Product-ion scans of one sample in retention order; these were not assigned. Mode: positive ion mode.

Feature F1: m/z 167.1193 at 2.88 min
| m/z | rel. int. |
|---|---|
| 121.076 | 359 |
| 143.996 | 999 |
| 145.011 | 166 |
| 149.043 | 116 |
| 162.007 | 784 |

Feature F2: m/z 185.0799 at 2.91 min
| m/z | rel. int. |
|---|---|
| 97.086 | 157 |
| 127.096 | 213 |
| 131.971 | 77 |
| 140.102 | 227 |
| 163.122 | 52 |
| 166.076 | 185 |
| 185.082 | 999 |

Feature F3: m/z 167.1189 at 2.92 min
| m/z | rel. int. |
|---|---|
| 121.076 | 552 |
| 126.980 | 954 |
| 143.977 | 552 |
| 143.997 | 999 |
| 145.001 | 745 |
| 162.013 | 805 |

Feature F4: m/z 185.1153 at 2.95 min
| m/z | rel. int. |
|---|---|
| 114.950 | 103 |
| 132.965 | 85 |
| 142.047 | 89 |
| 142.120 | 30 |
| 142.963 | 56 |
| 154.098 | 111 |
| 157.134 | 73 |
| 159.968 | 87 |
| 163.100 | 60 |
| 163.122 | 226 |
| 172.023 | 129 |
| 181.014 | 85 |
| 181.130 | 79 |
| 185.114 | 999 |

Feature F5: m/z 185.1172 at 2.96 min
| m/z | rel. int. |
|---|---|
| 84.961 | 100 |
| 86.093 | 107 |
| 98.971 | 125 |
| 100.075 | 146 |
| 114.846 | 29 |
| 129.085 | 117 |
| 140.104 | 134 |
| 160.963 | 105 |
| 163.113 | 203 |
| 166.082 | 148 |
| 168.047 | 121 |
| 181.131 | 69 |
| 185.115 | 999 |

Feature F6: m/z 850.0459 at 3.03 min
| m/z | rel. int. |
|---|---|
| 230.108 | 48 |
| 249.014 | 54 |
| 297.927 | 41 |
| 299.930 | 43 |
| 319.928 | 63 |
| 339.914 | 62 |
| 340.930 | 41 |
| 355.943 | 40 |
| 359.855 | 41 |
| 391.941 | 100 |
| 451.941 | 43 |
| 563.964 | 52 |
| 583.973 | 75 |
| 612.683 | 52 |
| 675.958 | 100 |
| 675.999 | 167 |
| 808.001 | 999 |
| 808.999 | 201 |
| 810.011 | 68 |
| 850.041 | 344 |

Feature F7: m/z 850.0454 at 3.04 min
| m/z | rel. int. |
|---|---|
| 175.996 | 52 |
| 234.964 | 71 |
| 245.935 | 70 |
| 247.928 | 50 |
| 299.930 | 56 |
| 317.932 | 54 |
| 320.920 | 62 |
| 360.936 | 56 |
| 411.971 | 57 |
| 451.959 | 110 |
| 459.955 | 51 |
| 523.947 | 51 |
| 543.962 | 68 |
| 563.953 | 82 |
| 655.992 | 110 |
| 675.987 | 176 |
| 678.628 | 55 |
| 696.369 | 52 |
| 807.999 | 999 |
| 808.995 | 162 |
| 809.978 | 50 |
| 850.040 | 480 |

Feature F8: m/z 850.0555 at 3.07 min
| m/z | rel. int. |
|---|---|
| 194.073 | 66 |
| 227.926 | 71 |
| 230.933 | 71 |
| 235.912 | 62 |
| 237.009 | 68 |
| 297.936 | 80 |
| 299.933 | 71 |
| 319.936 | 101 |
| 339.932 | 54 |
| 357.956 | 56 |
| 418.787 | 66 |
| 428.968 | 58 |
| 471.933 | 60 |
| 563.957 | 139 |
| 564.964 | 66 |
| 583.973 | 84 |
| 655.970 | 102 |
| 675.986 | 186 |
| 695.974 | 94 |
| 808.002 | 999 |
| 809.010 | 250 |
| 850.056 | 495 |

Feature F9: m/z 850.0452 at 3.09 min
| m/z | rel. int. |
|---|---|
| 226.933 | 52 |
| 236.962 | 70 |
| 245.936 | 77 |
| 246.908 | 55 |
| 246.927 | 59 |
| 248.914 | 61 |
| 372.969 | 60 |
| 388.976 | 59 |
| 462.978 | 56 |
| 543.967 | 97 |
| 655.989 | 90 |
| 675.898 | 69 |
| 675.951 | 94 |
| 675.994 | 88 |
| 677.015 | 72 |
| 677.927 | 57 |
| 694.032 | 51 |
| 806.360 | 61 |
| 807.856 | 60 |
| 807.992 | 999 |
| 808.991 | 216 |
| 850.056 | 281 |

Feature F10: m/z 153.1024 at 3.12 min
| m/z | rel. int. |
|---|---|
| 123.066 | 188 |
| 135.097 | 174 |
| 141.969 | 151 |
| 153.102 | 999 |

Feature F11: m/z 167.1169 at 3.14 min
| m/z | rel. int. |
|---|---|
| 84.957 | 659 |
| 120.980 | 477 |
| 137.106 | 670 |
| 139.127 | 999 |
| 143.995 | 590 |
| 149.105 | 363 |

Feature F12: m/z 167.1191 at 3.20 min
| m/z | rel. int. |
|---|---|
| 84.960 | 101 |
| 95.083 | 96 |
| 125.075 | 27 |
| 125.982 | 94 |
| 149.048 | 151 |
| 162.007 | 550 |
| 167.120 | 999 |

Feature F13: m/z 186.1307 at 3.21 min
| m/z | rel. int. |
|---|---|
| 114.097 | 691 |
| 114.952 | 777 |
| 143.945 | 321 |
| 153.067 | 580 |
| 163.093 | 592 |
| 163.117 | 999 |
| 167.109 | 691 |
| 181.118 | 691 |

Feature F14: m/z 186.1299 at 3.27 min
| m/z | rel. int. |
|---|---|
| 115.971 | 231 |
| 127.839 | 259 |
| 145.105 | 301 |
| 163.112 | 569 |
| 163.966 | 148 |
| 164.121 | 236 |
| 170.060 | 319 |
| 170.115 | 97 |
| 180.010 | 125 |
| 181.126 | 527 |
| 183.836 | 69 |
| 186.129 | 999 |

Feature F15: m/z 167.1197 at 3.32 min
| m/z | rel. int. |
|---|---|
| 97.994 | 178 |
| 102.876 | 75 |
| 125.985 | 233 |
| 137.097 | 229 |
| 143.975 | 166 |
| 143.997 | 134 |
| 152.013 | 190 |
| 162.005 | 213 |
| 167.116 | 999 |

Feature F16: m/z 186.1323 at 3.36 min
| m/z | rel. int. |
|---|---|
| 107.086 | 347 |
| 127.087 | 475 |
| 141.003 | 220 |
| 142.990 | 347 |
| 143.957 | 404 |
| 145.955 | 375 |
| 158.121 | 361 |
| 162.014 | 588 |
| 163.043 | 262 |
| 163.118 | 496 |
| 181.124 | 397 |
| 181.950 | 128 |
| 186.135 | 999 |

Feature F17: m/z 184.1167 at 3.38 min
| m/z | rel. int. |
|---|---|
| 88.932 | 122 |
| 106.936 | 190 |
| 112.955 | 176 |
| 113.956 | 208 |
| 119.079 | 126 |
| 125.087 | 223 |
| 141.953 | 151 |
| 159.971 | 392 |
| 161.100 | 248 |
| 162.108 | 284 |
| 162.154 | 93 |
| 163.102 | 147 |
| 167.106 | 144 |
| 167.141 | 187 |
| 177.982 | 180 |
| 179.108 | 201 |
| 184.117 | 999 |

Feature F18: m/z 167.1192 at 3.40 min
| m/z | rel. int. |
|---|---|
| 84.957 | 999 |
| 143.998 | 308 |

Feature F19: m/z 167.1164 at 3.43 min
| m/z | rel. int. |
|---|---|
| 102.969 | 133 |
| 105.041 | 106 |
| 120.082 | 128 |
| 125.984 | 155 |
| 143.994 | 122 |
| 149.053 | 163 |
| 167.117 | 999 |

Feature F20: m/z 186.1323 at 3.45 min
| m/z | rel. int. |
|---|---|
| 123.950 | 180 |
| 142.090 | 260 |
| 145.099 | 180 |
| 161.970 | 208 |
| 163.117 | 675 |
| 164.102 | 168 |
| 164.114 | 168 |
| 179.110 | 196 |
| 179.956 | 168 |
| 179.978 | 188 |
| 180.961 | 148 |
| 181.013 | 156 |
| 181.130 | 168 |
| 186.135 | 999 |

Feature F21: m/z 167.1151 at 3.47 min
| m/z | rel. int. |
|---|---|
| 121.974 | 148 |
| 125.989 | 170 |
| 131.083 | 206 |
| 139.100 | 129 |
| 149.136 | 125 |
| 162.009 | 257 |
| 167.116 | 999 |

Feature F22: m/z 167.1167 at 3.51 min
| m/z | rel. int. |
|---|---|
| 84.960 | 635 |
| 102.968 | 594 |
| 120.076 | 837 |
| 124.090 | 486 |
| 143.982 | 999 |
| 162.009 | 648 |

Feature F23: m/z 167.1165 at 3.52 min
| m/z | rel. int. |
|---|---|
| 105.035 | 68 |
| 112.108 | 70 |
| 130.969 | 101 |
| 143.998 | 85 |
| 149.106 | 163 |
| 150.986 | 35 |
| 162.008 | 54 |
| 167.116 | 999 |

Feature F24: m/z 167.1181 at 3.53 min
| m/z | rel. int. |
|---|---|
| 84.940 | 266 |
| 84.962 | 658 |
| 91.051 | 159 |
| 102.969 | 198 |
| 121.085 | 373 |
| 138.987 | 190 |
| 139.120 | 293 |
| 143.997 | 186 |
| 146.959 | 111 |
| 147.179 | 55 |
| 150.109 | 163 |
| 151.074 | 166 |
| 162.006 | 135 |
| 167.114 | 999 |

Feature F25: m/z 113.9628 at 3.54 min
| m/z | rel. int. |
|---|---|
| 90.949 | 999 |

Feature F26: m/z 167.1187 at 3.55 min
| m/z | rel. int. |
|---|---|
| 84.959 | 279 |
| 116.000 | 187 |
| 121.070 | 238 |
| 131.974 | 194 |
| 144.000 | 336 |
| 161.986 | 133 |
| 162.009 | 170 |
| 167.116 | 999 |

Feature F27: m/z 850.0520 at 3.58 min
| m/z | rel. int. |
|---|---|
| 226.912 | 77 |
| 235.979 | 117 |
| 245.938 | 140 |
| 248.915 | 88 |
| 256.958 | 71 |
| 297.934 | 60 |
| 299.927 | 60 |
| 320.931 | 72 |
| 451.939 | 78 |
| 523.967 | 107 |
| 563.955 | 60 |
| 675.972 | 180 |
| 676.948 | 65 |
| 693.989 | 78 |
| 695.985 | 84 |
| 720.625 | 69 |
| 807.890 | 96 |
| 808.007 | 999 |
| 808.951 | 71 |
| 809.016 | 230 |
| 810.028 | 89 |
| 846.429 | 65 |

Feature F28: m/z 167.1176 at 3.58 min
| m/z | rel. int. |
|---|---|
| 84.957 | 106 |
| 143.987 | 93 |
| 167.114 | 999 |

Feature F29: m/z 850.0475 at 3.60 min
| m/z | rel. int. |
|---|---|
| 227.922 | 103 |
| 233.137 | 61 |
| 245.917 | 46 |
| 249.118 | 55 |
| 251.072 | 46 |
| 292.934 | 84 |
| 339.940 | 104 |
| 344.928 | 75 |
| 346.909 | 55 |
| 350.010 | 46 |
| 411.941 | 68 |
| 563.951 | 56 |
| 583.966 | 114 |
| 598.124 | 49 |
| 635.844 | 55 |
| 655.966 | 78 |
| 675.980 | 158 |
| 702.847 | 52 |
| 796.779 | 56 |
| 807.918 | 129 |
| 807.999 | 999 |
| 809.006 | 191 |

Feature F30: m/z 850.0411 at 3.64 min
| m/z | rel. int. |
|---|---|
| 175.985 | 59 |
| 185.949 | 48 |
| 227.924 | 59 |
| 245.124 | 65 |
| 246.908 | 72 |
| 247.904 | 64 |
| 254.891 | 59 |
| 299.936 | 91 |
| 317.942 | 61 |
| 350.753 | 54 |
| 402.177 | 61 |
| 411.939 | 74 |
| 500.996 | 65 |
| 563.978 | 91 |
| 583.974 | 65 |
| 655.925 | 49 |
| 655.992 | 51 |
| 675.936 | 62 |
| 675.986 | 67 |
| 696.011 | 53 |
| 808.005 | 999 |
| 808.986 | 149 |

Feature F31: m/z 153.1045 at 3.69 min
| m/z | rel. int. |
|---|---|
| 123.235 | 441 |
| 123.410 | 488 |
| 123.467 | 279 |
| 135.086 | 999 |
| 136.076 | 256 |

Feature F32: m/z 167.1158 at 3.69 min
| m/z | rel. int. |
|---|---|
| 84.960 | 128 |
| 120.083 | 128 |
| 121.080 | 170 |
| 123.071 | 146 |
| 125.096 | 162 |
| 125.985 | 74 |
| 143.949 | 53 |
| 144.000 | 125 |
| 149.076 | 106 |
| 162.012 | 191 |
| 167.117 | 999 |

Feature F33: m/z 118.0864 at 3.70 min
| m/z | rel. int. |
|---|---|
| 117.958 | 104 |
| 118.051 | 106 |
| 118.087 | 999 |

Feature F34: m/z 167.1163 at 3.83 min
| m/z | rel. int. |
|---|---|
| 84.962 | 192 |
| 125.990 | 144 |
| 139.122 | 201 |
| 144.002 | 498 |
| 151.116 | 150 |
| 162.003 | 189 |
| 167.118 | 999 |

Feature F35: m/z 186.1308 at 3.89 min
| m/z | rel. int. |
|---|---|
| 79.023 | 225 |
| 112.111 | 151 |
| 127.096 | 145 |
| 129.979 | 163 |
| 135.078 | 172 |
| 138.993 | 184 |
| 140.110 | 133 |
| 145.104 | 320 |
| 163.005 | 196 |
| 163.082 | 139 |
| 163.111 | 999 |
| 164.118 | 163 |
| 165.114 | 122 |
| 167.110 | 196 |
| 181.124 | 127 |
| 186.129 | 735 |

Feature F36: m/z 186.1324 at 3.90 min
| m/z | rel. int. |
|---|---|
| 75.016 | 105 |
| 121.066 | 148 |
| 127.087 | 125 |
| 145.103 | 229 |
| 161.979 | 217 |
| 163.115 | 989 |
| 164.118 | 347 |
| 166.148 | 56 |
| 181.126 | 191 |
| 186.130 | 999 |

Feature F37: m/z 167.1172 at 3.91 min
| m/z | rel. int. |
|---|---|
| 84.955 | 138 |
| 102.967 | 127 |
| 120.079 | 152 |
| 125.986 | 160 |
| 137.093 | 125 |
| 143.972 | 127 |
| 161.990 | 77 |
| 167.119 | 999 |

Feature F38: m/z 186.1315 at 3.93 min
| m/z | rel. int. |
|---|---|
| 121.067 | 97 |
| 127.101 | 57 |
| 133.975 | 59 |
| 145.088 | 42 |
| 163.114 | 999 |
| 163.946 | 51 |
| 164.122 | 196 |
| 165.145 | 48 |
| 179.990 | 87 |
| 181.125 | 134 |
| 182.125 | 145 |
| 186.131 | 537 |

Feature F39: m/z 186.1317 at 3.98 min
| m/z | rel. int. |
|---|---|
| 99.068 | 73 |
| 107.049 | 64 |
| 119.064 | 73 |
| 120.081 | 47 |
| 125.061 | 74 |
| 127.095 | 67 |
| 145.110 | 123 |
| 145.925 | 99 |
| 163.113 | 999 |
| 164.063 | 64 |
| 164.105 | 98 |
| 168.021 | 59 |
| 175.079 | 61 |
| 180.019 | 53 |
| 181.125 | 317 |
| 181.948 | 77 |
| 186.133 | 783 |

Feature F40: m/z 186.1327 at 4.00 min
| m/z | rel. int. |
|---|---|
| 95.045 | 146 |
| 97.101 | 158 |
| 130.081 | 166 |
| 145.106 | 129 |
| 163.118 | 774 |
| 164.125 | 164 |
| 170.092 | 178 |
| 181.122 | 140 |
| 186.131 | 999 |

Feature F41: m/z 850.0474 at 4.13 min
| m/z | rel. int. |
|---|---|
| 185.953 | 65 |
| 219.120 | 84 |
| 228.909 | 72 |
| 243.061 | 53 |
| 245.934 | 57 |
| 248.913 | 55 |
| 267.119 | 83 |
| 305.983 | 51 |
| 350.006 | 51 |
| 404.995 | 51 |
| 452.854 | 47 |
| 461.983 | 59 |
| 471.957 | 96 |
| 563.973 | 50 |
| 675.978 | 202 |
| 676.990 | 53 |
| 752.923 | 47 |
| 807.878 | 132 |
| 808.011 | 999 |
| 808.888 | 74 |
| 808.998 | 222 |
| 809.703 | 48 |

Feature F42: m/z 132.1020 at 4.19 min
| m/z | rel. int. |
|---|---|
| 83.693 | 99 |
| 91.054 | 187 |
| 132.104 | 999 |

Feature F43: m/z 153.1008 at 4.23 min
| m/z | rel. int. |
|---|---|
| 135.086 | 138 |
| 153.103 | 999 |

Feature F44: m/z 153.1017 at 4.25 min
| m/z | rel. int. |
|---|---|
| 122.092 | 200 |
| 153.100 | 999 |

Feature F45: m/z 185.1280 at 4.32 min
| m/z | rel. int. |
|---|---|
| 114.052 | 323 |
| 114.086 | 175 |
| 135.005 | 290 |
| 140.106 | 156 |
| 141.172 | 45 |
| 161.976 | 167 |
| 185.127 | 999 |

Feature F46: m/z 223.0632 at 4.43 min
| m/z | rel. int. |
|---|---|
| 92.040 | 99 |
| 121.022 | 124 |
| 162.960 | 109 |
| 181.927 | 124 |
| 197.125 | 68 |
| 200.975 | 78 |
| 207.042 | 266 |
| 208.020 | 93 |
| 209.012 | 86 |
| 223.064 | 999 |

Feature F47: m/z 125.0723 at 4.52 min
| m/z | rel. int. |
|---|---|
| 84.961 | 244 |
| 90.949 | 281 |
| 102.970 | 192 |
| 125.075 | 999 |

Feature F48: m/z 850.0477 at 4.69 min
| m/z | rel. int. |
|---|---|
| 148.882 | 47 |
| 175.982 | 59 |
| 248.903 | 78 |
| 248.929 | 58 |
| 266.973 | 46 |
| 299.944 | 63 |
| 319.940 | 59 |
| 340.933 | 44 |
| 376.039 | 49 |
| 385.865 | 47 |
| 451.952 | 46 |
| 452.945 | 58 |
| 543.988 | 50 |
| 552.037 | 49 |
| 563.975 | 58 |
| 675.992 | 169 |
| 807.914 | 136 |
| 808.002 | 999 |
| 808.359 | 44 |
| 808.986 | 136 |
| 809.997 | 49 |
| 850.055 | 331 |

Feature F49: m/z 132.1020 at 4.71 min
| m/z | rel. int. |
|---|---|
| 86.095 | 174 |
| 132.100 | 999 |

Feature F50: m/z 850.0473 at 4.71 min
| m/z | rel. int. |
|---|---|
| 175.988 | 66 |
| 208.964 | 57 |
| 228.914 | 55 |
| 234.965 | 63 |
| 245.933 | 75 |
| 247.003 | 57 |
| 289.111 | 79 |
| 299.962 | 55 |
| 388.985 | 79 |
| 418.668 | 60 |
| 431.954 | 81 |
| 444.691 | 77 |
| 451.939 | 62 |
| 543.960 | 62 |
| 561.965 | 58 |
| 675.972 | 126 |
| 724.424 | 65 |
| 807.854 | 101 |
| 808.004 | 999 |
| 808.894 | 58 |
| 809.003 | 330 |
| 850.054 | 550 |

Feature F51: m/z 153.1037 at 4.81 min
| m/z | rel. int. |
|---|---|
| 84.958 | 245 |
| 107.059 | 155 |
| 111.055 | 164 |
| 123.071 | 86 |
| 123.084 | 113 |
| 135.091 | 137 |
| 136.085 | 176 |
| 153.103 | 999 |

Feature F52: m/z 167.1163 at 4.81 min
| m/z | rel. int. |
|---|---|
| 137.108 | 153 |
| 143.965 | 175 |
| 167.118 | 999 |

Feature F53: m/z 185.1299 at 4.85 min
| m/z | rel. int. |
|---|---|
| 126.036 | 128 |
| 143.959 | 148 |
| 161.910 | 256 |
| 162.003 | 138 |
| 163.111 | 177 |
| 166.127 | 115 |
| 180.020 | 53 |
| 181.008 | 115 |
| 181.121 | 108 |
| 185.128 | 999 |

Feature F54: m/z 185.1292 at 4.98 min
| m/z | rel. int. |
|---|---|
| 113.967 | 88 |
| 124.085 | 144 |
| 132.965 | 101 |
| 140.993 | 107 |
| 143.954 | 80 |
| 144.985 | 170 |
| 160.973 | 157 |
| 170.961 | 136 |
| 185.126 | 999 |

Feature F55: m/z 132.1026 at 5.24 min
| m/z | rel. int. |
|---|---|
| 86.096 | 147 |
| 115.032 | 134 |
| 132.105 | 999 |

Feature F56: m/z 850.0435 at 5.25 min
| m/z | rel. int. |
|---|---|
| 234.955 | 115 |
| 252.149 | 63 |
| 286.062 | 91 |
| 292.914 | 70 |
| 294.144 | 69 |
| 319.917 | 101 |
| 382.371 | 80 |
| 411.946 | 79 |
| 543.952 | 126 |
| 564.003 | 79 |
| 565.957 | 82 |
| 618.766 | 72 |
| 635.988 | 101 |
| 675.983 | 264 |
| 698.003 | 70 |
| 761.939 | 83 |
| 807.171 | 69 |
| 807.887 | 210 |
| 807.997 | 999 |
| 808.762 | 75 |
| 808.989 | 207 |
| 850.045 | 333 |

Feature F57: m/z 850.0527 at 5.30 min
| m/z | rel. int. |
|---|---|
| 173.960 | 46 |
| 176.990 | 54 |
| 211.148 | 82 |
| 227.928 | 46 |
| 233.129 | 57 |
| 248.941 | 87 |
| 259.969 | 47 |
| 299.909 | 94 |
| 409.041 | 48 |
| 429.947 | 80 |
| 431.932 | 71 |
| 453.863 | 60 |
| 459.948 | 65 |
| 469.971 | 45 |
| 499.000 | 57 |
| 578.684 | 50 |
| 583.968 | 62 |
| 635.971 | 88 |
| 637.005 | 57 |
| 808.004 | 999 |
| 808.992 | 200 |
| 809.070 | 55 |

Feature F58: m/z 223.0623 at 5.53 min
| m/z | rel. int. |
|---|---|
| 106.037 | 164 |
| 113.907 | 82 |
| 160.981 | 137 |
| 204.027 | 116 |
| 208.027 | 125 |
| 209.007 | 125 |
| 209.995 | 128 |
| 223.065 | 999 |

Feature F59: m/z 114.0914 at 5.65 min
| m/z | rel. int. |
|---|---|
| 88.912 | 999 |
| 99.095 | 266 |

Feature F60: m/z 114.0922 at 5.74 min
| m/z | rel. int. |
|---|---|
| 113.963 | 999 |
| 114.091 | 449 |

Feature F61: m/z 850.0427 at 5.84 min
| m/z | rel. int. |
|---|---|
| 225.929 | 86 |
| 230.910 | 56 |
| 236.961 | 68 |
| 245.930 | 97 |
| 248.911 | 52 |
| 248.982 | 86 |
| 269.936 | 72 |
| 294.986 | 52 |
| 320.921 | 52 |
| 329.972 | 62 |
| 345.939 | 52 |
| 359.951 | 109 |
| 392.786 | 54 |
| 451.939 | 60 |
| 452.946 | 76 |
| 563.951 | 75 |
| 675.985 | 77 |
| 796.277 | 51 |
| 807.998 | 999 |
| 808.147 | 56 |
| 808.998 | 152 |
| 850.035 | 284 |

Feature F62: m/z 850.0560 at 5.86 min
| m/z | rel. int. |
|---|---|
| 166.925 | 74 |
| 227.929 | 59 |
| 298.916 | 68 |
| 299.926 | 68 |
| 319.932 | 90 |
| 320.919 | 62 |
| 340.916 | 86 |
| 348.988 | 81 |
| 359.951 | 60 |
| 411.885 | 64 |
| 448.182 | 59 |
| 553.896 | 62 |
| 563.024 | 59 |
| 602.949 | 62 |
| 655.993 | 62 |
| 676.002 | 73 |
| 676.958 | 91 |
| 807.690 | 60 |
| 807.851 | 74 |
| 808.004 | 999 |
| 808.998 | 189 |
| 850.055 | 158 |

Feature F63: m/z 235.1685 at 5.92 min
| m/z | rel. int. |
|---|---|
| 101.055 | 961 |
| 174.115 | 999 |
| 179.096 | 576 |
| 191.095 | 922 |
| 210.853 | 807 |
| 211.933 | 961 |

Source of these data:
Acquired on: maXis
Run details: run type: blank
Dataset: Staphylococcus healthy skin isolates
MassIVE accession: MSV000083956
